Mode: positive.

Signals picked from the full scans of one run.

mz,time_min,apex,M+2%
524.508,17.54,5.0e1,-
589.535,17.54,4.6e1,-
645.613,17.54,3.3e1,-
542.563,17.54,2.7e1,-
513.412,17.54,2.5e1,-
675.516,17.54,2.4e1,-
394.344,17.54,1.9e1,-
664.476,17.54,1.6e1,-
124.089,17.54,1.4e1,-
217.108,17.55,4.1e1,-
559.479,17.55,3.2e1,-
714.671,17.55,2.9e1,-
517.445,17.55,1.9e1,-
509.480,17.55,1.9e1,-
748.572,17.55,1.5e1,-
574.522,17.56,4.8e1,-
273.170,17.56,3.7e1,-
557.471,17.56,3.1e1,-
732.720,17.56,2.7e1,-
570.592,17.56,2.7e1,-
710.677,17.56,2.3e1,-
726.677,17.56,2.4e1,-
482.460,17.56,2.3e1,-
425.371,17.56,1.6e1,-
614.541,17.57,4.1e1,-
587.530,17.57,3.5e1,-
675.656,17.57,3.0e1,-
763.512,17.57,2.2e1,-
480.439,17.57,1.9e1,-
510.487,17.58,4.1e1,-
100.112,17.58,3.7e1,-
697.590,17.58,1.4e1,-
615.553,17.59,4.1e1,-
429.318,17.59,3.3e1,-
145.985,17.59,2.9e1,-
102.129,17.60,4.7e1,-
672.622,17.60,4.3e1,-
129.990,17.60,3.7e1,-
445.309,17.60,3.1e1,-
670.607,17.60,3.0e1,-
721.587,17.60,2.0e1,-
493.446,17.60,1.5e1,-
674.652,17.61,5.5e1,-
560.512,17.61,4.9e1,-
579.563,17.61,4.8e1,-
401.287,17.61,3.9e1,-
487.367,17.61,2.9e1,-
371.271,17.61,2.7e1,-
557.466,17.61,2.5e1,-
326.885,17.61,2.1e1,-
135.004,17.61,1.6e1,-
488.382,17.61,1.3e1,-
546.497,17.61,3.2e1,-
558.505,17.61,2.6e1,-
102.090,17.61,2.0e1,-
326.877,17.61,1.7e1,-
514.537,17.61,1.4e1,-
357.261,17.62,4.1e1,-
512.511,17.62,3.5e1,-
708.502,17.62,3.1e1,-
533.479,17.62,2.5e1,-
197.976,17.62,1.6e1,-
270.982,17.62,1.6e1,-
725.704,17.62,1.4e1,-
430.917,17.63,5.0e1,-
619.588,17.63,4.2e1,-
571.472,17.63,3.4e1,-
406.330,17.63,2.7e1,-
685.433,17.63,2.7e1,-
640.569,17.63,2.7e1,-
327.244,17.63,1.9e1,-
605.901,17.63,1.7e1,-
577.386,17.63,1.6e1,-
479.430,17.63,1.5e1,-
585.519,17.64,3.5e1,-
469.929,17.64,2.5e1,-
242.926,17.64,2.3e1,-
304.969,17.64,2.2e1,-
653.572,17.64,1.8e1,-
281.937,17.64,1.3e1,-
745.708,17.64,1.1e1,-
475.406,17.64,1.0e1,-
609.604,17.65,5.4e1,-
430.908,17.65,4.1e1,-
704.699,17.65,3.1e1,-
519.462,17.65,2.3e1,-
331.207,17.65,1.7e1,-
446.892,17.65,1.4e1,-
525.396,17.65,1.3e1,-
481.434,17.65,1.3e1,-
623.616,17.66,5.2e1,-
523.491,17.66,3.4e1,-
584.606,17.66,3.4e1,-
217.103,17.66,2.9e1,-
653.688,17.66,2.2e1,-
500.507,17.66,1.7e1,-
720.746,17.66,1.6e1,-
513.523,17.66,1.5e1,-
658.617,17.67,5.5e1,-
672.639,17.67,4.7e1,-
